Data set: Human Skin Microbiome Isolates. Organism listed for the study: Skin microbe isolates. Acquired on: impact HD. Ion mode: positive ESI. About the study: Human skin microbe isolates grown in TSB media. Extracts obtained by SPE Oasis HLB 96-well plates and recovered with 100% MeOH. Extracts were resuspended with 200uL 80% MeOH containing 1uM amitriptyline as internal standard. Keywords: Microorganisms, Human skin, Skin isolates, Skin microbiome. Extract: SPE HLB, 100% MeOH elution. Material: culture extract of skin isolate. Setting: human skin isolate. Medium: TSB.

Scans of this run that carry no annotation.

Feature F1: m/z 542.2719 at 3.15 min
70.0320 / 387 | 84.0501 / 157 | 86.0287 / 98 | 86.0659 / 136 | 102.0260 / 153 | 110.0442 / 141 | 115.0608 / 102 | 116.0430 / 183 | 120.0540 / 249 | 129.0771 / 284 | 136.0511 / 278 | 155.0605 / 121 | 169.0768 / 92 | 169.1115 / 389 | 171.0551 / 152 | 181.0762 / 112 | 183.1273 / 182 | 197.1084 / 150 | 211.1255 / 211 | 217.1158 / 164 | 226.1382 / 238 | 227.0858 / 111 | 245.1134 / 105 | 263.1252 / 1000 | 264.1288 / 186 | 282.1696 / 102 | 326.1607 / 216 | 341.1732 / 113

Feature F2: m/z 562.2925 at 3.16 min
70.0318 / 162 | 84.0493 / 33 | 115.0594 / 32 | 120.0542 / 205 | 129.0767 / 111 | 136.0515 / 42 | 166.0645 / 105 | 169.1122 / 71 | 181.0775 / 60 | 197.1095 / 60 | 209.0744 / 73 | 217.1166 / 96 | 226.1385 / 167 | 245.1128 / 53 | 261.1090 / 36 | 263.1248 / 1000 | 264.1283 / 176 | 292.1523 / 36 | 303.1626 / 32 | 326.1611 / 104 | 327.1663 / 26 | 355.2025 / 32 | 373.2155 / 108 | 389.2112 / 57 | 489.2311 / 36 | 518.2707 / 26 | 536.2846 / 149 | 537.2864 / 83

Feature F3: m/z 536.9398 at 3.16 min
70.0315 / 222 | 84.0497 / 163 | 115.0594 / 64 | 116.0443 / 66 | 120.0546 / 127 | 129.0766 / 302 | 136.0511 / 132 | 166.0647 / 125 | 169.1122 / 277 | 181.0769 / 83 | 181.1124 / 61 | 183.1295 / 48 | 197.1096 / 133 | 209.0746 / 63 | 211.1263 / 72 | 217.1164 / 150 | 226.1381 / 254 | 227.0850 / 55 | 240.1188 / 128 | 245.1129 / 119 | 258.1311 / 65 | 261.1086 / 49 | 263.1248 / 1000 | 264.1277 / 180 | 326.1607 / 121 | 355.1879 / 52 | 371.1682 / 97 | 389.1781 / 168

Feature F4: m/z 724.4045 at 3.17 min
70.0317 / 61 | 120.0548 / 40 | 155.0589 / 238 | 171.0557 / 48 | 183.1292 / 286 | 211.1265 / 131 | 217.1162 / 166 | 240.1556 / 83 | 245.1132 / 175 | 252.1199 / 239 | 268.1523 / 92 | 326.1970 / 81 | 337.2141 / 906 | 338.2163 / 199 | 365.2103 / 1000 | 366.2132 / 256 | 383.2212 / 66 | 399.1953 / 69 | 480.2778 / 941 | 481.2805 / 287 | 482.2851 / 49 | 484.2883 / 40 | 512.2854 / 57 | 581.3438 / 65 | 609.3392 / 178 | 610.3417 / 71 | 627.3498 / 96 | 724.4040 / 435

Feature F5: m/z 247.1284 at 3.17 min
70.0325 / 58 | 85.0074 / 40 | 98.0311 / 84 | 103.0246 / 90 | 112.9666 / 46 | 113.0078 / 129 | 117.0422 / 64 | 120.0544 / 1000 | 121.0586 / 69 | 124.0588 / 73 | 129.0428 / 69 | 130.9759 / 144 | 131.0502 / 41 | 148.9906 / 103 | 153.0443 / 72 | 154.0503 / 299 | 157.0772 / 51 | 167.0043 / 77 | 172.0903 / 74 | 174.1057 / 250

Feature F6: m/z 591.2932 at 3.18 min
70.0324 / 280 | 115.0596 / 233 | 120.0542 / 137 | 129.0767 / 268 | 136.0517 / 178 | 150.0348 / 267 | 166.0639 / 138 | 169.1117 / 241 | 181.0775 / 366 | 183.1293 / 147 | 197.1091 / 130 | 209.0742 / 320 | 211.1263 / 135 | 213.1067 / 164 | 217.1164 / 130 | 226.1019 / 490 | 226.1387 / 224 | 249.1122 / 159 | 263.1251 / 1000 | 264.1281 / 189 | 278.1369 / 216 | 296.1497 / 203 | 323.1611 / 145 | 406.2006 / 141 | 434.1972 / 324 | 436.2513 / 244 | 531.2539 / 133 | 544.2778 / 370

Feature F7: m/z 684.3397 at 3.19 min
70.0319 / 92 | 120.0544 / 54 | 129.0767 / 29 | 136.0517 / 34 | 166.0647 / 115 | 169.1124 / 49 | 181.0772 / 117 | 197.1094 / 42 | 209.0741 / 65 | 217.1160 / 32 | 226.1388 / 100 | 245.0805 / 95 | 245.1116 / 28 | 255.0992 / 29 | 263.1253 / 1000 | 264.1286 / 176 | 265.1295 / 26 | 326.1620 / 50 | 328.1560 / 73 | 374.1601 / 39 | 389.2115 / 31 | 392.1581 / 136 | 393.1634 / 34 | 439.2143 / 28 | 489.2336 / 25 | 553.2728 / 28 | 588.3002 / 31 | 684.3387 / 89

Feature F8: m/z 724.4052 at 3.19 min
70.0320 / 74 | 120.0547 / 60 | 155.0591 / 249 | 171.0556 / 44 | 183.1295 / 290 | 184.1326 / 45 | 211.1271 / 133 | 217.1168 / 159 | 240.1541 / 90 | 245.1133 / 175 | 252.1205 / 209 | 268.1521 / 98 | 326.1986 / 64 | 337.2141 / 942 | 338.2174 / 147 | 365.2099 / 1000 | 366.2131 / 219 | 383.2205 / 45 | 399.1962 / 71 | 480.2776 / 908 | 481.2812 / 286 | 482.2821 / 51 | 512.2861 / 54 | 581.3438 / 59 | 609.3392 / 167 | 610.3426 / 78 | 627.3500 / 101 | 724.4041 / 430

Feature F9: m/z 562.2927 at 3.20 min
70.0319 / 164 | 84.0504 / 44 | 86.0651 / 58 | 115.0603 / 34 | 120.0541 / 241 | 129.0771 / 127 | 136.0518 / 64 | 155.0587 / 40 | 166.0645 / 128 | 169.1120 / 74 | 171.0544 / 44 | 181.0770 / 68 | 197.1111 / 71 | 209.0746 / 86 | 217.1161 / 70 | 226.1378 / 187 | 227.1401 / 34 | 245.1125 / 73 | 263.1254 / 1000 | 264.1287 / 197 | 326.1612 / 104 | 371.1992 / 36 | 373.2146 / 108 | 389.2103 / 66 | 489.2344 / 38 | 518.2744 / 34 | 536.2841 / 151 | 537.2861 / 82

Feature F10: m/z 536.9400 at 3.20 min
70.0316 / 286 | 84.0498 / 170 | 102.0273 / 70 | 110.0435 / 63 | 115.0592 / 65 | 116.0442 / 105 | 120.0541 / 188 | 129.0770 / 334 | 136.0511 / 190 | 166.0653 / 122 | 169.1119 / 309 | 181.0776 / 69 | 183.1289 / 107 | 197.1097 / 135 | 211.1264 / 172 | 215.1205 / 153 | 217.1157 / 141 | 226.1384 / 282 | 227.0857 / 65 | 229.1384 / 171 | 240.1184 / 157 | 245.1127 / 101 | 263.1250 / 1000 | 264.1278 / 149 | 326.1615 / 67 | 371.1662 / 92 | 389.1771 / 136 | 389.2095 / 70

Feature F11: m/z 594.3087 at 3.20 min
70.0318 / 313 | 86.0653 / 164 | 115.0598 / 343 | 120.0539 / 242 | 129.0771 / 276 | 136.0520 / 254 | 150.0350 / 367 | 169.1123 / 276 | 181.0773 / 408 | 183.1295 / 190 | 198.1061 / 208 | 209.0746 / 436 | 226.1023 / 638 | 226.1391 / 205 | 249.1110 / 146 | 263.1251 / 1000 | 264.1267 / 206 | 278.1370 / 332 | 296.1469 / 311 | 323.1593 / 219 | 326.1605 / 164 | 377.2089 / 153 | 395.2217 / 162 | 406.1985 / 147 | 434.1969 / 340 | 436.2505 / 216 | 531.2528 / 152 | 544.2795 / 506

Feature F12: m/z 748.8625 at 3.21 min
70.0317 / 90 | 120.0542 / 55 | 129.0769 / 45 | 166.0641 / 108 | 167.0606 / 59 | 181.0775 / 47 | 185.0733 / 79 | 196.0418 / 220 | 197.1100 / 41 | 209.0740 / 58 | 213.0704 / 74 | 217.1160 / 142 | 226.1390 / 153 | 245.1137 / 52 | 259.0613 / 128 | 263.1253 / 1000 | 264.1282 / 155 | 277.0721 / 237 | 326.1618 / 56 | 374.1646 / 47 | 389.2131 / 44 | 392.1743 / 54 | 521.2040 / 39 | 588.3046 / 47 | 633.3381 / 53 | 714.3857 / 108 | 715.3870 / 48 | 746.3869 / 75

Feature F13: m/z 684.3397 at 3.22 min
70.0320 / 144 | 86.0298 / 42 | 120.0546 / 89 | 129.0767 / 67 | 136.0517 / 46 | 155.0592 / 46 | 166.0653 / 132 | 169.1125 / 74 | 171.0560 / 56 | 181.0762 / 123 | 197.1075 / 39 | 209.0741 / 75 | 217.1144 / 39 | 226.1384 / 117 | 227.0876 / 53 | 229.1389 / 45 | 244.1135 / 38 | 245.0802 / 72 | 245.1118 / 39 | 255.0977 / 43 | 263.1251 / 1000 | 264.1283 / 184 | 326.1600 / 73 | 328.1566 / 62 | 374.1605 / 43 | 389.2122 / 46 | 392.1594 / 141 | 684.3393 / 79

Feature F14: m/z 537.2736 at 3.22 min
70.0316 / 363 | 84.0500 / 219 | 86.0654 / 114 | 102.0260 / 74 | 110.0436 / 78 | 116.0438 / 85 | 120.0545 / 207 | 129.0769 / 353 | 136.0508 / 237 | 155.0587 / 76 | 166.0651 / 121 | 169.1122 / 366 | 181.0770 / 88 | 183.1305 / 162 | 197.1100 / 154 | 209.0744 / 83 | 211.1269 / 211 | 215.1205 / 278 | 217.1164 / 211 | 226.1383 / 329 | 229.1388 / 189 | 240.1197 / 130 | 245.1111 / 82 | 263.1248 / 1000 | 264.1280 / 231 | 326.1612 / 129 | 371.1712 / 77 | 389.1782 / 191

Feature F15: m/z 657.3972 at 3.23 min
70.0319 / 28 | 126.0291 / 26 | 169.1122 / 32 | 171.1279 / 76 | 195.0939 / 30 | 197.1094 / 50 | 199.1255 / 139 | 263.1252 / 489 | 264.1287 / 85 | 296.1842 / 23 | 298.2008 / 22 | 360.1832 / 1000 | 361.1865 / 251 | 362.1905 / 26 | 395.2595 / 21 | 459.2558 / 36

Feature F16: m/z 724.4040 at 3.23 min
70.0319 / 381 | 86.0653 / 214 | 110.0439 / 188 | 120.0550 / 298 | 127.0610 / 229 | 129.0777 / 277 | 136.0515 / 194 | 143.0569 / 161 | 155.0587 / 413 | 171.0555 / 293 | 183.1290 / 329 | 199.0899 / 159 | 211.1270 / 189 | 217.1145 / 251 | 244.1137 / 164 | 245.1147 / 240 | 252.1212 / 263 | 263.1255 / 231 | 268.1510 / 177 | 326.1967 / 164 | 337.2142 / 1000 | 338.2169 / 194 | 365.2117 / 958 | 366.2116 / 228 | 480.2768 / 873 | 481.2794 / 244 | 609.3334 / 159 | 724.4025 / 438

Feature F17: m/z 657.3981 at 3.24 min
70.0320 / 39 | 126.0295 / 31 | 169.1123 / 37 | 171.1282 / 99 | 195.0938 / 38 | 197.1099 / 53 | 199.1258 / 150 | 200.1290 / 21 | 263.1252 / 580 | 264.1291 / 85 | 296.1855 / 24 | 298.2009 / 22 | 360.1834 / 1000 | 361.1859 / 251 | 362.1889 / 33 | 459.2543 / 41

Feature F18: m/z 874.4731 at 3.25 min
70.0319 / 70 | 86.0659 / 58 | 120.0541 / 59 | 127.0611 / 46 | 129.0776 / 52 | 136.0505 / 47 | 155.0599 / 66 | 171.0562 / 65 | 183.1284 / 84 | 189.0678 / 55 | 226.1024 / 53 | 263.1249 / 101 | 266.0994 / 157 | 289.1526 / 51 | 341.1713 / 78 | 351.1937 / 637 | 352.1957 / 106 | 379.1902 / 449 | 380.1938 / 84 | 450.2667 / 234 | 451.2723 / 55 | 478.2613 / 444 | 479.2642 / 126 | 521.7725 / 68 | 522.2710 / 49 | 591.3486 / 77 | 644.3841 / 67 | 874.4736 / 1000

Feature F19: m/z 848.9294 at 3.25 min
70.0315 / 50 | 86.0646 / 46 | 115.0596 / 39 | 120.0548 / 105 | 127.0609 / 52 | 155.0581 / 39 | 169.1119 / 41 | 171.0548 / 63 | 189.0678 / 76 | 226.1018 / 75 | 227.0859 / 63 | 244.1143 / 224 | 245.1158 / 52 | 263.1245 / 298 | 264.1291 / 57 | 341.1730 / 1000 | 342.1756 / 191 | 434.1965 / 43 | 474.2064 / 99 | 530.7769 / 46 | 684.3478 / 130 | 685.3538 / 61 | 825.9174 / 96 | 826.4232 / 104 | 826.9161 / 44 | 827.4178 / 47 | 827.9126 / 40 | 848.9182 / 65

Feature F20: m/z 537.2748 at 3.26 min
70.0316 / 425 | 84.0497 / 268 | 86.0662 / 173 | 110.0444 / 175 | 115.0593 / 167 | 116.0448 / 248 | 120.0547 / 280 | 129.0771 / 465 | 136.0512 / 316 | 166.0648 / 184 | 169.1135 / 424 | 171.0553 / 130 | 181.0779 / 137 | 195.0953 / 127 | 197.1099 / 235 | 209.0741 / 128 | 217.1172 / 144 | 226.1381 / 331 | 227.0859 / 191 | 227.1401 / 128 | 229.1401 / 214 | 240.1163 / 115 | 245.1142 / 134 | 263.1245 / 1000 | 264.1276 / 147 | 326.1629 / 174 | 389.1783 / 118 | 389.2101 / 111

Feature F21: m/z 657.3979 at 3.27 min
70.0318 / 65 | 72.0478 / 22 | 120.0543 / 39 | 126.0284 / 35 | 129.0768 / 37 | 136.0518 / 24 | 169.1122 / 43 | 171.0552 / 26 | 171.1281 / 102 | 195.0931 / 31 | 197.1093 / 60 | 199.1256 / 158 | 200.1284 / 24 | 263.1252 / 592 | 264.1292 / 85 | 296.1861 / 24 | 298.2004 / 20 | 360.1830 / 1000 | 361.1861 / 239 | 362.1885 / 30 | 395.2574 / 20 | 459.2560 / 42

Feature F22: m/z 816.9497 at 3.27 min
70.0325 / 170 | 86.0293 / 107 | 86.0657 / 108 | 115.0605 / 95 | 120.0546 / 244 | 127.0611 / 139 | 129.0762 / 118 | 136.0519 / 129 | 143.0581 / 111 | 155.0593 / 125 | 171.0553 / 178 | 175.0979 / 123 | 183.1296 / 150 | 189.0680 / 184 | 226.1031 / 96 | 227.0887 / 100 | 230.0966 / 285 | 244.1126 / 134 | 263.1267 / 207 | 266.0996 / 210 | 351.1942 / 1000 | 352.1960 / 193 | 379.1892 / 594 | 380.1954 / 124 | 450.2639 / 225 | 478.2621 / 606 | 479.2647 / 191 | 816.9478 / 922

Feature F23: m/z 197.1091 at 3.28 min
70.0316 / 442 | 72.0477 / 129 | 95.0549 / 52 | 98.0303 / 588 | 98.9478 / 141 | 100.0471 / 198 | 109.0516 / 55 | 116.9590 / 87 | 124.0859 / 460 | 126.0164 / 92 | 130.9772 / 60 | 132.9308 / 126 | 137.0480 / 73 | 141.1132 / 116 | 153.0426 / 168 | 154.0517 / 1000 | 155.0614 / 82 | 156.0526 / 55 | 169.1119 / 344 | 180.0801 / 80 | 197.1101 / 370

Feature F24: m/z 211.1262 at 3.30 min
70.0322 / 776 | 72.0114 / 87 | 86.0653 / 163 | 98.0306 / 366 | 105.0057 / 52 | 110.0614 / 57 | 111.9984 / 135 | 114.0645 / 250 | 122.9969 / 69 | 127.0615 / 87 | 130.9747 / 58 | 135.0024 / 54 | 138.1032 / 1000 | 139.1126 / 51 | 150.0391 / 64 | 153.0443 / 109 | 154.0507 / 685 | 155.1349 / 126 | 166.1003 / 168 | 167.1299 / 60 | 183.1297 / 319 | 194.0992 / 58 | 211.1263 / 841

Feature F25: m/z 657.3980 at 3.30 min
70.0316 / 150 | 86.0655 / 61 | 110.0441 / 46 | 115.0593 / 46 | 116.0434 / 256 | 120.0543 / 109 | 129.0769 / 124 | 136.0506 / 74 | 155.0583 / 41 | 167.0598 / 68 | 169.1123 / 116 | 171.0547 / 50 | 171.1297 / 73 | 195.0941 / 43 | 197.1100 / 91 | 199.1257 / 133 | 217.1166 / 211 | 226.1385 / 294 | 227.0860 / 281 | 227.1412 / 47 | 245.1117 / 66 | 263.1248 / 555 | 264.1298 / 84 | 326.1607 / 70 | 340.1221 / 84 | 360.1829 / 1000 | 361.1864 / 241 | 389.2116 / 52

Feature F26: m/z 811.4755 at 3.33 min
70.0320 / 29 | 120.0539 / 42 | 127.0607 / 27 | 155.0590 / 64 | 169.1124 / 68 | 171.0557 / 29 | 197.1095 / 50 | 217.1024 / 27 | 226.1375 / 68 | 254.1358 / 145 | 263.1251 / 239 | 264.1288 / 36 | 308.1861 / 39 | 325.2134 / 140 | 351.1932 / 51 | 353.2084 / 224 | 354.2126 / 43 | 360.1830 / 1000 | 361.1862 / 239 | 362.1894 / 34 | 407.2591 / 31 | 424.2857 / 159 | 425.2904 / 32 | 452.2816 / 162 | 453.2854 / 52 | 459.2553 / 39 | 549.3361 / 29 | 811.4750 / 60

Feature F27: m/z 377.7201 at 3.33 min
70.0321 / 263 | 72.0472 / 31 | 126.0292 / 22 | 167.0955 / 21 | 169.1122 / 666 | 170.1160 / 69 | 171.1274 / 35 | 184.1187 / 88 | 195.0937 / 54 | 197.1099 / 1000 | 198.1127 / 117 | 199.1230 / 31 | 263.1249 / 224 | 264.1281 / 37 | 268.1848 / 26 | 294.1681 / 108 | 295.1750 / 23 | 296.1852 / 862 | 297.1872 / 143 | 360.1834 / 51 | 365.2457 / 48 | 367.2622 / 128 | 368.2664 / 29

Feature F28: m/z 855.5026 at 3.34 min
70.0316 / 30 | 120.0538 / 29 | 169.1123 / 34 | 197.1100 / 65 | 199.0898 / 43 | 226.1011 / 38 | 244.1152 / 30 | 263.1258 / 209 | 264.1288 / 36 | 296.1855 / 67 | 298.1649 / 176 | 299.1677 / 29 | 341.1729 / 65 | 360.1829 / 1000 | 361.1855 / 199 | 362.1899 / 35 | 369.2415 / 60 | 395.2593 / 37 | 397.2381 / 332 | 398.2411 / 77 | 459.2547 / 47 | 468.3146 / 67 | 478.2980 / 58 | 496.3098 / 311 | 497.3121 / 99 | 823.9035 / 53 | 824.4034 / 45 | 855.5016 / 156

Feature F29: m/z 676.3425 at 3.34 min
70.0321 / 78 | 86.0654 / 125 | 120.0544 / 269 | 129.0770 / 137 | 136.0513 / 86 | 166.0653 / 133 | 169.1126 / 103 | 171.0544 / 117 | 181.0771 / 85 | 189.0675 / 373 | 205.0786 / 80 | 213.1065 / 98 | 217.1156 / 92 | 226.1006 / 84 | 226.1391 / 172 | 229.0854 / 85 | 245.1133 / 76 | 263.1254 / 1000 | 264.1283 / 133 | 273.1482 / 80 | 318.1701 / 87 | 347.1993 / 135 | 375.1956 / 282 | 376.1641 / 85 | 460.2867 / 383 | 461.2920 / 127 | 488.2835 / 332 | 489.2893 / 112

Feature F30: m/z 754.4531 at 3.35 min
70.0315 / 21 | 169.1123 / 118 | 195.0936 / 24 | 197.1097 / 293 | 198.1130 / 32 | 263.1252 / 298 | 264.1283 / 46 | 296.1851 / 376 | 297.1881 / 69 | 360.1830 / 1000 | 361.1862 / 236 | 362.1889 / 29 | 367.2621 / 58 | 393.2428 / 36 | 395.2576 / 121 | 396.2607 / 27 | 459.2549 / 36 | 492.3145 / 44 | 754.4509 / 97
